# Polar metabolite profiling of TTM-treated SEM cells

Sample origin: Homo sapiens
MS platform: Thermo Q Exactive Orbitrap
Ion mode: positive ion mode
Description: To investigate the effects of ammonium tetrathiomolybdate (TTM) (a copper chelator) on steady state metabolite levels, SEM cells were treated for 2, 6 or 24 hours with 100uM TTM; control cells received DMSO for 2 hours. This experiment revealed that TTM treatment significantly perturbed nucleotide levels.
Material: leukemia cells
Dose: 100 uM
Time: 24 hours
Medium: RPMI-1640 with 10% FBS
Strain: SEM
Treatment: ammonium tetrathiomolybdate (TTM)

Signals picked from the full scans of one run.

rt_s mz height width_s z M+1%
316 154.062 2.7e5 16 - -
316 569.963 2.7e5 36 - -
316 482.407 2.2e5 72 - -
316 178.072 2.2e5 33 - -
316 438.380 2.1e5 146 - -
316 154.087 1.6e5 29 - -
316 211.108 1.5e5 23 - -
316 123.092 1.4e5 16 - -
316 91.107 1.3e5 7 - -
317 133.072 2.4e5 17 - -
317 188.056 1.6e5 25 - -
317 84.064 1.3e5 10 - -
318 76.076 2.6e5 16 - -
318 260.125 2.5e5 23 - -
318 258.109 2.1e5 51 - -
318 155.046 2.0e5 46 - -
319 202.072 7.3e5 53 - -
319 309.228 5.1e5 128 - -
319 205.105 3.2e5 14 - -
319 289.092 2.4e5 41 - -
319 123.100 2.2e5 49 - -
319 256.130 2.1e5 40 - -
319 185.074 1.9e5 20 - -
319 256.176 1.7e5 28 - -
319 156.139 1.7e5 61 - -
319 190.098 1.7e5 26 - -
319 350.109 1.6e5 12 - -
319 109.102 1.6e5 25 - -
319 102.067 1.5e5 10 - -
320 255.098 4.8e5 68 - -
320 267.098 2.7e5 55 - -
320 140.107 2.7e5 29 - -
320 285.081 2.2e5 21 - -
320 169.069 2.1e5 23 - -
320 140.082 1.8e5 45 - -
323 150.055 4.5e5 22 - -
323 270.098 3.8e5 61 - -
323 302.135 3.6e5 41 - -
323 158.082 3.3e5 39 - -
323 295.212 2.6e5 94 - -
323 787.606 1.7e5 21 - -
323 336.130 1.7e5 21 - -
323 108.045 1.5e5 9 - -
323 227.067 1.4e5 12 - -
323 384.297 1.3e5 15 - -
324 286.140 5.2e5 33 - -
324 242.114 4.3e5 62 - -
324 301.104 3.9e5 22 - -
324 236.113 3.8e5 32 - -
324 532.017 3.7e5 22 - -
324 205.119 3.5e5 47 - -
324 235.076 3.2e5 14 - -
324 314.088 3.1e5 37 - -
324 300.109 3.1e5 60 - -
324 482.907 3.1e5 23 - -
324 144.077 2.7e5 17 - -
324 151.097 2.7e5 55 - -
324 294.119 2.5e5 53 - -
324 346.114 2.2e5 63 - -
324 185.045 1.9e5 55 - -
324 148.061 1.8e5 36 - -
324 144.175 1.7e5 22 - -
324 158.191 1.6e5 15 - -
324 90.092 1.5e5 16 - -
324 412.089 1.5e5 12 - -
324 536.167 1.4e5 21 - -
324 181.061 1.4e5 35 - -
324 103.051 1.2e5 8 - -
325 124.087 8.3e5 543 - -
325 217.071 5.3e5 59 - -
325 334.114 3.1e5 62 - -
325 307.103 2.2e5 17 - -
325 101.071 2.2e5 16 - -
325 468.905 2.0e5 24 - -
325 263.070 1.8e5 18 - -
325 128.071 1.7e5 36 - -
325 175.080 1.6e5 31 - -
326 254.067 5.3e5 29 - -
326 335.107 2.9e5 51 - -
326 224.104 1.8e5 48 - -
326 343.114 1.6e5 20 - -
327 202.181 6.2e5 808 - -
327 203.056 6.2e5 44 - -
327 474.011 2.7e5 43 - -
327 272.125 2.6e5 77 - -
327 194.092 2.6e5 43 - -
327 496.941 2.0e5 31 - -
328 112.051 4.4e5 14 - -
328 190.050 1.2e5 12 - -
330 192.078 1.5e5 23 - -
330 157.134 1.2e5 8 - -
331 249.109 5.6e5 25 - -
331 318.119 4.1e5 45 - -
331 292.103 4.0e5 57 - -
331 268.105 2.8e5 23 - -
331 142.087 2.5e5 55 - -
331 218.122 2.0e5 20 - -
331 240.143 1.8e5 9 - -
331 288.120 1.3e5 12 - -
331 172.097 1.3e5 7 - -
332 173.056 5.0e5 36 - -
332 276.196 3.4e5 71 - -
332 343.132 2.5e5 14 - -
332 846.907 2.0e5 18 - -
332 143.076 1.8e5 28 - -
332 248.077 1.7e5 31 - -
332 144.175 1.7e5 32 - -
332 348.130 1.5e5 7 - -
332 436.934 1.4e5 15 - -
332 360.093 1.4e5 18 - -
332 362.109 1.3e5 7 - -
333 263.124 1.9e5 48 - -
333 372.130 1.3e5 16 - -
334 176.140 8.1e5 17 - -
334 247.093 2.1e5 30 - -
334 118.090 1.9e5 15 - -
334 123.081 1.7e5 15 - -
334 290.124 1.6e5 28 - -
334 157.069 1.5e5 33 - -
334 492.988 1.4e5 9 - -
334 138.123 1.2e5 8 - -
335 124.064 2.9e5 66 - -
335 233.066 2.0e5 61 - -
335 143.087 1.9e5 8 - -
335 153.103 1.9e5 26 - -
335 218.139 1.6e5 44 - -
335 242.078 1.6e5 10 - -
335 91.107 1.5e5 12 - -
335 213.124 1.4e5 18 - -
335 274.275 1.4e5 32 - -
336 220.082 6.7e5 56 - -
336 195.077 4.4e5 63 - -
336 137.046 2.4e5 20 - -
336 228.099 2.4e5 38 - -
336 208.082 1.7e5 36 - -
336 241.119 1.4e5 8 - -
336 119.084 1.4e5 10 - -
336 278.249 1.2e5 10 - -
338 264.108 4.0e5 55 - -
338 383.219 2.3e5 69 - -
338 215.067 2.0e5 67 - -
338 130.087 1.7e5 25 - -
339 274.140 2.4e5 51 - -
339 198.088 1.6e5 23 - -
339 116.144 1.4e5 47 - -
339 300.202 1.4e5 13 - -
339 364.125 1.3e5 7 - -
340 282.098 2.2e5 33 - -
340 296.132 2.1e5 94 - -
340 247.167 1.5e5 70 - -
340 109.102 1.4e5 52 - -
340 240.051 1.2e5 28 - -
340 108.045 1.2e5 10 - -
341 150.077 5.0e5 26 - -
341 132.066 3.2e5 9 - -
342 172.061 7.0e5 52 - -
342 182.093 1.5e5 13 - -
342 343.115 1.3e5 9 - -
343 408.370 1.3e5 22 - -
345 131.082 7.5e5 43 - -
345 116.071 5.6e5 29 - -
345 380.338 1.8e5 107 - -
345 254.114 1.5e5 29 - -
345 154.074 1.5e5 20 - -
345 468.391 1.2e5 52 - -
345 663.456 1.1e5 15 - -
345 148.061 9.8e4 5 - -
346 679.980 2.2e5 16 - -
346 144.079 1.7e5 52 - -
346 146.062 1.5e5 39 - -
346 256.176 1.4e5 21 - -
346 345.088 1.3e5 25 - -
346 286.250 1.2e5 16 - -
347 602.003 1.9e5 47 - -
348 253.119 2.1e5 21 - -
348 199.181 1.6e5 48 - -
348 272.113 1.0e5 13 - -
349 263.103 5.7e5 18 - -
349 231.109 2.7e5 16 - -
349 102.066 1.9e5 16 - -
349 181.098 1.7e5 21 - -
350 281.114 4.7e5 22 - -
350 102.051 3.9e5 7 - -
350 198.044 3.6e5 51 - -
350 435.940 1.7e5 35 - -
350 168.158 1.6e5 55 - -
350 830.908 1.3e5 22 - -
350 424.109 1.2e5 8 - -
350 177.066 1.1e5 9 - -
350 84.064 1.1e5 7 - -
350 87.092 1.1e5 10 - -
351 120.061 3.9e5 17 - -
351 325.121 3.8e5 23 - -
351 203.091 2.4e5 22 - -
351 498.029 1.5e5 35 - -
351 561.018 1.4e5 8 - -
351 240.143 1.3e5 12 - -
351 358.369 1.1e5 22 - -
353 218.114 2.0e5 38 - -
353 912.012 1.5e5 15 - -
